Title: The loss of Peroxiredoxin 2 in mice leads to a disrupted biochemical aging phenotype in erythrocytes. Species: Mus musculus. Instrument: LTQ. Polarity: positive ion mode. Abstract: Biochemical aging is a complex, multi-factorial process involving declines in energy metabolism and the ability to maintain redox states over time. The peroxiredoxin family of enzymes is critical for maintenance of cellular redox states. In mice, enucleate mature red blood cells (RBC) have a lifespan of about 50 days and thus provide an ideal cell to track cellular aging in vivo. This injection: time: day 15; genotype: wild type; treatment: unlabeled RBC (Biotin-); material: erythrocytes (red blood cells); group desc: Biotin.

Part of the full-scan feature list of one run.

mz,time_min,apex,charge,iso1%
411.4,0.35,7.5e3,-,-
394.5,0.40,3.1e4,-,-
132.2,0.53,6.2e3,-,-
139.0,0.53,2.7e4,-,-
287.0,0.53,7.4e3,1,31
164.9,0.54,4.8e4,-,-
234.1,0.54,4.0e4,-,-
149.0,0.54,3.0e4,-,-
136.3,0.54,2.1e4,-,-
138.1,0.54,1.8e4,-,-
179.0,0.54,1.7e4,-,-
269.2,0.54,6.6e3,-,-
137.0,0.55,5.8e4,-,-
150.2,0.55,3.0e4,-,-
164.1,0.55,2.0e4,-,-
370.4,0.55,8.0e3,-,-
278.3,0.56,7.6e3,-,-
258.2,0.56,6.6e3,-,-
239.1,0.58,2.2e4,-,-
141.2,0.58,1.6e4,-,-
289.0,0.58,1.3e4,-,-
576.6,0.58,1.0e4,-,-
305.0,0.58,8.0e3,-,-
222.2,0.58,7.9e3,-,-
644.6,0.58,7.8e3,-,-
492.8,0.58,7.6e3,-,-
440.7,0.58,7.1e3,-,-
592.6,0.58,7.0e3,1,14
157.1,0.59,2.5e4,-,-
372.7,0.59,1.3e4,-,-
356.9,0.59,1.3e4,-,-
508.7,0.59,8.4e3,-,-
408.7,0.59,6.2e3,-,-
341.0,0.59,6.0e3,-,-
298.2,0.60,5.3e4,1,25
362.8,0.60,3.4e4,-,-
786.5,0.60,1.3e4,-,-
255.1,0.60,1.2e4,-,-
854.5,0.60,1.1e4,-,-
380.8,0.60,1.8e4,1,5
566.8,0.60,1.7e4,-,-
548.6,0.61,4.1e4,1,21
430.8,0.61,2.7e4,-,-
498.7,0.61,2.2e4,-,-
108.1,0.61,1.3e4,-,-
885.9,0.61,9.8e3,-,-
375.0,0.61,8.9e3,-,-
650.6,0.62,3.9e4,-,-
311.9,0.62,1.7e4,-,-
820.5,0.62,1.7e4,-,-
444.7,0.62,1.2e4,-,-
954.4,0.62,1.2e4,-,-
920.4,0.62,1.2e4,-,-
731.6,0.62,8.2e3,-,-
417.4,0.62,4.8e4,-,-
836.5,0.62,2.4e4,1,16
718.6,0.62,2.1e4,-,-
986.5,0.62,1.7e4,-,-
376.6,0.62,1.3e4,-,-
140.1,0.62,6.6e3,-,-
582.7,0.63,5.4e4,1,16
564.6,0.63,4.7e4,1,14
648.5,0.63,3.9e4,1,38
902.5,0.63,3.3e4,-,-
768.5,0.63,3.2e4,-,-
664.5,0.63,3.0e4,1,39
784.5,0.63,2.8e4,-,-
732.4,0.63,2.6e4,-,-
464.0,0.63,1.4e4,-,-
346.2,0.63,1.1e4,1,31
588.6,0.63,9.5e3,-,-
743.5,0.63,8.1e3,-,-
414.8,0.63,7.8e3,-,-
888.6,0.63,7.3e3,-,-
850.4,0.64,6.0e4,1,30
290.8,0.64,5.9e4,-,-
276.9,0.64,5.5e4,-,-
171.0,0.64,5.5e4,-,-
632.6,0.64,5.2e4,1,22
818.5,0.64,5.2e4,1,20
716.5,0.64,5.2e4,-,-
209.0,0.64,5.1e4,-,-
496.7,0.64,5.0e4,-,-
662.4,0.64,4.4e4,1,31
580.5,0.64,4.2e4,-,-
700.6,0.64,4.1e4,1,19
800.5,0.64,4.1e4,-,-
442.7,0.64,4.1e4,-,-
730.5,0.64,3.9e4,-,-
360.8,0.64,3.3e4,-,-
428.7,0.64,3.3e4,-,-
866.4,0.64,3.3e4,-,-
802.5,0.64,3.3e4,1,26
868.4,0.64,3.0e4,-,-
918.4,0.64,2.8e4,-,-
882.3,0.64,2.4e4,-,-
596.4,0.64,2.4e4,-,-
934.4,0.64,2.3e4,1,49
127.2,0.64,2.2e4,-,-
706.7,0.64,2.1e4,1,63
748.6,0.64,1.8e4,-,-
833.7,0.64,1.7e4,-,-
746.5,0.64,1.7e4,-,-
824.5,0.64,1.7e4,-,-
678.4,0.64,1.6e4,-,-
656.5,0.64,1.4e4,-,-
681.5,0.64,1.3e4,-,-
808.5,0.64,1.2e4,-,-
809.5,0.64,1.2e4,1,47
741.7,0.64,1.2e4,-,-
758.5,0.64,1.2e4,1,74
900.6,0.64,1.2e4,-,-
740.6,0.64,1.1e4,-,-
894.7,0.64,1.1e4,-,-
680.5,0.64,1.1e4,-,-
640.7,0.64,1.1e4,-,-
673.6,0.64,1.0e4,-,-
874.5,0.64,1.0e4,-,-
908.6,0.64,9.7e3,-,-
791.0,0.64,9.6e3,-,-
618.6,0.64,8.9e3,-,-
504.8,0.64,8.7e3,-,-
539.6,0.64,8.2e3,-,-
841.8,0.64,7.9e3,-,-
521.8,0.64,7.8e3,-,-
938.5,0.64,6.6e3,-,-
625.6,0.64,6.4e3,-,-
572.7,0.64,6.0e3,-,-
798.4,0.64,5.3e4,1,25
734.5,0.64,5.0e4,-,-
512.6,0.64,3.9e4,-,-
886.5,0.64,3.4e4,-,-
852.4,0.64,2.8e4,1,34
594.6,0.64,2.8e4,1,18
433.2,0.64,2.7e4,1,37
657.6,0.64,2.7e4,-,-
690.5,0.64,2.5e4,1,49
816.5,0.64,2.5e4,-,-
736.8,0.64,2.1e4,1,33
749.8,0.64,2.1e4,-,-
884.5,0.64,1.9e4,-,-
401.0,0.64,1.9e4,-,-
720.4,0.64,1.9e4,-,-
604.7,0.64,1.8e4,1,46
814.3,0.64,1.7e4,1,42
661.8,0.64,1.7e4,-,-
516.7,0.64,1.6e4,1,40
724.5,0.64,1.6e4,-,-
623.7,0.64,1.6e4,1,52
858.5,0.64,1.6e4,-,-
229.1,0.64,1.6e4,-,-
725.5,0.64,1.5e4,-,-
757.8,0.64,1.5e4,-,-
611.9,0.64,1.4e4,1,45
843.3,0.64,1.4e4,-,-
877.4,0.64,1.4e4,-,-
606.4,0.64,1.3e4,-,-
622.5,0.64,1.3e4,-,-
756.5,0.64,1.3e4,-,-
806.6,0.64,1.2e4,-,-
589.7,0.64,1.2e4,-,-
638.6,0.64,1.2e4,-,-
927.5,0.64,1.1e4,-,-
609.6,0.64,1.1e4,-,-
607.5,0.64,1.1e4,-,-
776.5,0.64,1.0e4,1,45
335.1,0.64,1.0e4,-,-
379.7,0.64,1.0e4,-,-
482.8,0.64,9.0e3,-,-
591.7,0.64,8.8e3,-,-
556.7,0.64,8.7e3,-,-
788.5,0.64,8.7e3,-,-
628.2,0.64,7.8e3,-,-
608.7,0.64,7.0e3,-,-
693.4,0.64,6.8e3,-,-
893.6,0.64,6.5e3,-,-
220.1,0.65,4.6e4,-,-
197.1,0.65,4.4e4,-,-
468.7,0.65,3.2e4,-,-
252.3,0.65,3.0e4,-,-
213.2,0.65,2.9e4,-,-
332.9,0.65,2.6e4,-,-
536.6,0.65,2.4e4,-,-
484.7,0.65,2.3e4,-,-
418.5,0.65,2.2e4,-,-
584.8,0.65,1.9e4,-,-
554.6,0.65,1.7e4,-,-
636.5,0.65,1.7e4,-,-
635.7,0.65,1.6e4,-,-
161.1,0.65,1.6e4,-,-
436.7,0.65,1.5e4,-,-
235.1,0.65,1.5e4,-,-
384.9,0.65,1.4e4,-,-
613.3,0.65,1.4e4,-,-
590.8,0.65,1.4e4,-,-
575.7,0.65,1.3e4,-,-
804.5,0.65,1.3e4,-,-
538.8,0.65,1.3e4,-,-
503.6,0.65,1.2e4,-,-
610.7,0.65,1.2e4,-,-
